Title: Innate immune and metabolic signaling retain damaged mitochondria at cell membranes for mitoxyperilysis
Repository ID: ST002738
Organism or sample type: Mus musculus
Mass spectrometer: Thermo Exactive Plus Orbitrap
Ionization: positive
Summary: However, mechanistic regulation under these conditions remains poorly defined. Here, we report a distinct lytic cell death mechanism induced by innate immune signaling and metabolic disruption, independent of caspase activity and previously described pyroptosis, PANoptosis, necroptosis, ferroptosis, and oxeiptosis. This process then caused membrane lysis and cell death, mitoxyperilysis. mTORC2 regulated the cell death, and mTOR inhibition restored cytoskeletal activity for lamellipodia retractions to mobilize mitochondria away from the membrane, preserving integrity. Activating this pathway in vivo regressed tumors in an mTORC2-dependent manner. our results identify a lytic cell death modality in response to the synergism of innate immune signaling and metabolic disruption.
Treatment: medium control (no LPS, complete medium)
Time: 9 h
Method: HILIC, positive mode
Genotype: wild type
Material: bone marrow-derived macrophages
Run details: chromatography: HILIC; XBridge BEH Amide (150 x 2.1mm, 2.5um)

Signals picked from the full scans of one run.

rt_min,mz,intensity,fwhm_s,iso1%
14.48,89.5067,3.9e5,40,-
14.48,253.0282,3.7e5,21,-
14.48,828.9331,3.3e5,14,-
14.48,127.0388,3.2e5,14,-
14.48,245.0762,3.0e5,21,-
14.48,159.9699,2.6e5,40,-
14.48,130.9329,2.5e5,45,-
14.48,196.9095,2.1e5,14,-
14.48,156.1495,1.9e5,45,-
14.48,256.0810,1.8e5,14,-
14.52,84.9112,1.4e6,9,-
14.52,139.9878,3.3e5,47,-
14.52,176.9520,2.7e5,45,-
14.52,209.0553,2.6e5,19,-
14.52,121.0283,2.5e5,12,-
14.52,135.9256,2.3e5,42,-
14.52,171.9593,2.0e5,40,-
14.52,103.9555,1.8e5,33,-
14.56,98.0135,1.9e5,35,-
14.60,360.9757,2.6e6,19,-
14.60,356.9815,1.6e6,19,-
14.60,733.9941,1.3e6,19,-
14.60,731.9970,1.1e6,19,-
14.60,362.9727,1.1e6,19,-
14.60,197.9726,6.2e5,17,-
14.60,199.9696,5.5e5,17,-
14.60,737.9883,5.4e5,19,-
14.60,413.9788,4.2e5,17,-
14.60,364.9698,3.2e5,14,-
14.60,96.9217,3.1e5,24,-
14.60,466.9822,3.1e5,14,-
14.60,415.9759,2.8e5,14,-
14.60,739.9852,2.8e5,17,-
14.60,305.9754,2.5e5,14,-
14.60,200.9964,2.2e5,38,-
14.60,468.9796,2.1e5,14,-
14.60,409.9847,2.0e5,14,-
14.64,379.9079,2.6e6,14,-
14.64,381.9050,2.2e6,14,-
14.64,754.9221,1.8e6,14,-
14.64,756.9193,1.5e6,14,-
14.64,752.9251,1.5e6,14,-
14.64,377.9108,1.2e6,14,-
14.64,383.9022,1.0e6,12,-
14.64,758.9164,1.0e6,14,-
14.64,91.9663,6.3e5,17,-
14.64,199.0010,6.0e5,42,-
14.64,220.8987,5.1e5,12,-
14.64,218.9017,5.0e5,12,-
14.64,760.9135,4.2e5,12,-
14.64,330.0576,4.1e5,14,-
14.64,116.8916,2.9e5,12,-
14.64,487.9117,2.7e5,10,-
14.64,385.8993,2.7e5,10,-
14.64,372.0681,2.2e5,12,-
14.64,540.9151,2.1e5,10,-
14.64,436.9054,2.1e5,10,-
14.64,762.9108,1.9e5,10,-
14.68,410.6221,2.1e6,10,-
14.68,775.8519,2.0e6,10,-
14.68,796.7815,2.0e6,10,-
14.68,798.7786,1.9e6,10,-
14.68,777.8489,1.9e6,10,-
14.68,340.6844,1.9e6,10,-
14.68,412.6195,1.8e6,10,-
14.68,484.5550,1.8e6,10,-
14.68,773.8546,1.6e6,10,-
14.68,817.7110,1.6e6,10,-
14.68,794.7843,1.6e6,10,-
14.68,486.5523,1.6e6,10,-
14.68,819.7083,1.4e6,10,-
14.68,400.8372,1.3e6,10,-
14.68,402.8344,1.3e6,10,-
14.68,779.8460,1.2e6,10,-
14.68,815.7138,1.1e6,10,-
14.68,800.7756,1.1e6,10,-
14.68,488.5497,1.1e6,10,-
14.68,821.7054,1.0e6,10,-
14.68,840.6362,1.0e6,10,-
14.68,560.4842,9.9e5,10,-
14.68,838.6391,9.9e5,10,-
14.68,408.6249,9.1e5,10,-
14.68,388.6294,8.8e5,14,-
14.68,558.4869,8.4e5,10,-
14.68,414.6168,7.4e5,10,-
14.68,266.7523,7.4e5,10,-
14.68,792.7870,7.4e5,10,-
14.68,771.8577,7.3e5,10,-
14.68,562.4815,7.3e5,10,-
14.68,314.6967,6.6e5,14,16
14.68,462.5624,6.5e5,12,-
14.68,464.5596,6.4e5,12,-
14.68,482.5577,6.4e5,10,-
14.68,802.7730,6.3e5,10,-
14.68,390.6266,6.3e5,14,-
14.68,157.9745,6.1e5,45,-
14.68,398.8401,6.0e5,10,-
14.68,404.8315,5.9e5,10,-
14.68,421.7666,5.7e5,10,-
14.68,634.4162,5.6e5,10,-
